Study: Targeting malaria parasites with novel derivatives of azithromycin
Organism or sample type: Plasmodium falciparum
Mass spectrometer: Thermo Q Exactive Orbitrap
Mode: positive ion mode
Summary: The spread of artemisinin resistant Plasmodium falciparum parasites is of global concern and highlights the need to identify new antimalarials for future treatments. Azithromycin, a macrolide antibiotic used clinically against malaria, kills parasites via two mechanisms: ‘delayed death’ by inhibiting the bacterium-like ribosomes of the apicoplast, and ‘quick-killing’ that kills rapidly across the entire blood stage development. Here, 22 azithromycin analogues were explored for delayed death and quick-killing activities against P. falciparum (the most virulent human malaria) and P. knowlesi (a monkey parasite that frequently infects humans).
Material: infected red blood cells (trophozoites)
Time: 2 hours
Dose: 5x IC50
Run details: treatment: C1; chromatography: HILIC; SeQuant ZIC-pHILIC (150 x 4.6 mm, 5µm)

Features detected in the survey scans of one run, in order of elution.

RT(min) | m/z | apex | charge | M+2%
11.18 | 559.856 | 7.3e4 | - | -
11.18 | 466.843 | 6.6e4 | - | -
11.18 | 199.169 | 4.9e4 | - | -
11.18 | 285.241 | 4.6e4 | - | -
11.18 | 141.114 | 3.7e4 | - | -
11.18 | 212.179 | 3.4e4 | - | -
11.20 | 257.124 | 1.3e5 | - | -
11.20 | 1010.767 | 1.3e5 | - | -
11.20 | 195.122 | 7.7e4 | - | -
11.20 | 104.053 | 6.3e4 | - | -
11.20 | 221.114 | 5.9e4 | - | -
11.20 | 172.040 | 5.2e4 | - | -
11.20 | 195.065 | 4.8e4 | - | -
11.20 | 132.066 | 4.7e4 | - | -
11.20 | 738.623 | 3.8e4 | - | -
11.20 | 462.851 | 3.1e4 | - | -
11.20 | 130.123 | 2.9e4 | - | -
11.20 | 790.822 | 2.7e4 | - | -
11.20 | 231.124 | 2.4e4 | - | -
11.21 | 251.164 | 5.0e4 | - | -
11.21 | 183.065 | 4.5e4 | - | -
11.21 | 226.180 | 4.1e4 | - | -
11.21 | 439.182 | 4.0e4 | - | -
11.23 | 205.097 | 1.6e5 | - | -
11.23 | 148.039 | 5.0e4 | - | -
11.23 | 1231.713 | 4.5e4 | - | -
11.23 | 188.128 | 4.3e4 | - | -
11.23 | 151.096 | 3.8e4 | - | -
11.23 | 353.241 | 3.8e4 | - | -
11.24 | 621.856 | 1.6e5 | - | -
11.24 | 1052.760 | 1.4e5 | - | -
11.24 | 990.756 | 7.6e4 | - | -
11.24 | 166.975 | 7.0e4 | - | -
11.24 | 696.820 | 5.9e4 | - | -
11.24 | 112.087 | 5.8e4 | - | -
11.24 | 1053.260 | 3.7e4 | - | -
11.24 | 210.197 | 3.2e4 | - | -
11.26 | 590.857 | 1.3e5 | - | -
11.26 | 906.776 | 9.8e4 | - | -
11.26 | 100.112 | 9.5e4 | - | -
11.26 | 342.265 | 4.8e4 | - | -
11.26 | 231.134 | 3.4e4 | - | -
11.26 | 679.573 | 2.4e4 | - | -
11.28 | 340.294 | 4.0e4 | - | -
11.28 | 127.057 | 3.8e4 | - | -
11.28 | 475.874 | 3.6e4 | - | -
11.28 | 833.784 | 3.5e4 | - | -
11.28 | 832.811 | 3.2e4 | - | -
11.29 | 188.071 | 6.3e4 | - | -
11.29 | 187.144 | 4.5e4 | - | -
11.29 | 352.755 | 4.3e4 | - | -
11.29 | 928.756 | 4.1e4 | - | -
11.29 | 940.781 | 3.9e4 | - | -
11.29 | 430.887 | 3.8e4 | - | -
11.29 | 499.829 | 3.6e4 | - | -
11.31 | 1041.766 | 1.0e5 | - | -
11.31 | 213.123 | 7.7e4 | - | -
11.31 | 212.058 | 7.0e4 | - | -
11.32 | 684.781 | 6.9e4 | - | -
11.32 | 187.090 | 6.3e4 | - | -
11.32 | 1011.765 | 4.9e4 | - | -
11.34 | 172.170 | 1.0e5 | - | -
11.34 | 212.123 | 6.0e4 | - | -
11.34 | 398.196 | 5.7e4 | - | -
11.34 | 150.027 | 4.4e4 | - | -
11.34 | 329.005 | 4.2e4 | - | -
11.34 | 266.166 | 3.8e4 | - | -
11.34 | 116.107 | 3.8e4 | - | -
11.34 | 296.052 | 3.6e4 | - | -
11.34 | 297.921 | 3.6e4 | - | -
11.34 | 227.206 | 2.6e4 | - | -
11.36 | 464.335 | 7.5e4 | - | -
11.36 | 717.831 | 5.2e4 | - | -
11.36 | 155.054 | 4.5e4 | - | -
11.36 | 969.779 | 4.1e4 | - | -
11.36 | 599.401 | 3.8e4 | - | -
11.36 | 549.869 | 2.7e4 | - | -
11.37 | 531.325 | 1.0e5 | - | -
11.37 | 1011.267 | 5.3e4 | - | -
11.37 | 748.331 | 5.1e4 | - | -
11.39 | 747.830 | 1.6e5 | - | -
11.39 | 552.811 | 1.0e5 | - | -
11.39 | 915.794 | 1.0e5 | - | -
11.39 | 349.766 | 7.6e4 | - | -
11.39 | 832.314 | 5.9e4 | - | -
11.39 | 250.119 | 5.8e4 | - | -
11.39 | 187.079 | 5.7e4 | - | -
11.39 | 302.565 | 5.7e4 | - | -
11.39 | 1262.709 | 5.2e4 | - | -
11.39 | 224.100 | 3.7e4 | - | -
11.39 | 206.102 | 3.6e4 | - | -
11.39 | 1060.085 | 3.4e4 | - | -
11.40 | 189.113 | 8.1e4 | - | -
11.40 | 187.125 | 7.3e4 | - | -
11.40 | 1032.751 | 6.1e4 | - | -
11.40 | 1083.755 | 5.8e4 | - | -
11.40 | 452.360 | 4.6e4 | - | -
11.40 | 843.801 | 4.4e4 | - | -
11.40 | 1200.711 | 4.1e4 | - | -
11.42 | 822.794 | 9.9e4 | - | -
11.42 | 1178.731 | 6.7e4 | - | -
11.42 | 187.123 | 4.1e4 | - | -
11.42 | 527.888 | 3.7e4 | - | -
11.43 | 926.786 | 1.5e5 | - | -
11.43 | 937.775 | 8.9e4 | - | -
11.43 | 1167.740 | 3.5e4 | - | -
11.45 | 212.068 | 4.9e4 | - | -
11.45 | 145.142 | 3.3e4 | - | -
11.45 | 706.840 | 3.0e4 | - | -
11.45 | 938.275 | 2.8e4 | - | -
11.45 | 277.179 | 2.6e4 | - | -
11.45 | 928.755 | 2.5e4 | - | -
11.47 | 853.793 | 1.0e5 | - | -
11.47 | 340.204 | 4.2e4 | - | -
11.47 | 1273.706 | 3.0e4 | - | -
11.48 | 664.349 | 5.4e4 | - | -
11.48 | 958.284 | 4.4e4 | - | -
11.48 | 173.128 | 3.6e4 | - | -
11.50 | 393.864 | 6.0e4 | - | -
11.50 | 801.312 | 5.6e4 | - | -
11.50 | 706.340 | 4.6e4 | - | -
11.50 | 675.338 | 4.5e4 | - | -
11.50 | 1000.276 | 3.8e4 | - | -
11.50 | 392.287 | 3.0e4 | - | -
11.51 | 1063.749 | 7.3e4 | - | -
11.51 | 1004.096 | 5.2e4 | - | -
11.51 | 185.042 | 5.0e4 | - | -
11.51 | 497.338 | 4.5e4 | - | -
11.51 | 435.855 | 4.2e4 | - | -
11.51 | 738.624 | 3.8e4 | - | -
11.51 | 188.104 | 3.3e4 | - | -
11.51 | 464.836 | 3.0e4 | - | -
11.53 | 1094.750 | 9.9e4 | 1 | -
11.53 | 1262.713 | 7.7e4 | - | -
11.53 | 148.039 | 5.1e4 | - | -
11.53 | 413.790 | 4.6e4 | - | -
11.53 | 759.822 | 3.5e4 | - | -
11.53 | 570.571 | 2.9e4 | - | -
11.55 | 617.180 | 4.2e4 | - | -
11.55 | 940.779 | 4.1e4 | - | -
11.56 | 212.061 | 1.1e5 | - | -
11.56 | 212.136 | 1.0e5 | - | -
11.56 | 340.341 | 7.1e4 | 2 | -
11.56 | 239.128 | 5.4e4 | - | -
11.56 | 453.237 | 5.2e4 | - | -
11.56 | 227.220 | 5.2e4 | - | -
11.56 | 453.469 | 5.0e4 | - | -
11.56 | 280.163 | 3.7e4 | - | -
11.56 | 177.055 | 3.6e4 | - | -
11.56 | 170.140 | 3.3e4 | - | -
11.58 | 999.777 | 1.1e5 | - | -
11.58 | 811.803 | 9.6e4 | - | -
11.58 | 340.190 | 8.0e4 | 2 | -
11.58 | 227.138 | 6.1e4 | - | -
11.58 | 453.409 | 5.9e4 | - | -
11.58 | 780.802 | 5.2e4 | - | -
11.59 | 198.124 | 8.6e4 | - | -
11.59 | 759.321 | 5.6e4 | - | -
11.59 | 302.565 | 5.2e4 | - | -
11.59 | 453.293 | 4.7e4 | - | -
11.59 | 843.803 | 3.8e4 | - | -
11.59 | 235.118 | 3.3e4 | - | -
11.61 | 88.076 | 5.0e4 | - | -
11.61 | 983.428 | 3.5e4 | - | -
11.61 | 1108.740 | 2.9e4 | - | -
11.63 | 413.859 | 1.5e5 | - | -
11.63 | 517.298 | 6.2e4 | - | -
11.63 | 106.972 | 3.9e4 | - | -
11.63 | 462.351 | 3.9e4 | - | -
11.63 | 892.121 | 3.6e4 | - | -
11.63 | 231.134 | 3.4e4 | - | -
11.63 | 1137.240 | 3.3e4 | - | -
11.64 | 685.830 | 1.1e5 | - | -
11.64 | 790.322 | 5.2e4 | - | -
11.64 | 969.275 | 4.0e4 | - | -
11.66 | 957.786 | 1.2e5 | - | -
11.66 | 357.283 | 4.6e4 | - | -
11.66 | 927.784 | 4.4e4 | - | -
11.66 | 231.186 | 3.6e4 | - | -
11.67 | 1021.757 | 7.8e4 | - | -
11.67 | 212.062 | 7.0e4 | - | -
11.67 | 864.787 | 4.9e4 | - | -
11.67 | 568.874 | 3.8e4 | - | -
11.67 | 210.197 | 3.1e4 | - | -
11.69 | 612.837 | 5.8e4 | - | -
11.69 | 801.815 | 5.2e4 | - | -
11.69 | 462.850 | 2.9e4 | - | -
11.69 | 1095.747 | 2.6e4 | - | -
11.69 | 976.102 | 2.3e4 | - | -
11.71 | 199.169 | 4.9e4 | - | -
11.71 | 682.518 | 4.2e4 | - | -
11.71 | 969.777 | 4.0e4 | - | -
11.71 | 1053.258 | 3.4e4 | 2 | -
11.71 | 236.181 | 3.4e4 | - | -
11.72 | 1136.742 | 1.2e5 | - | -
11.72 | 466.844 | 5.7e4 | - | -
11.72 | 1231.709 | 4.1e4 | - | -
11.72 | 160.097 | 3.8e4 | - | -
11.72 | 622.620 | 3.6e4 | - | -
11.74 | 1147.732 | 4.7e4 | - | -
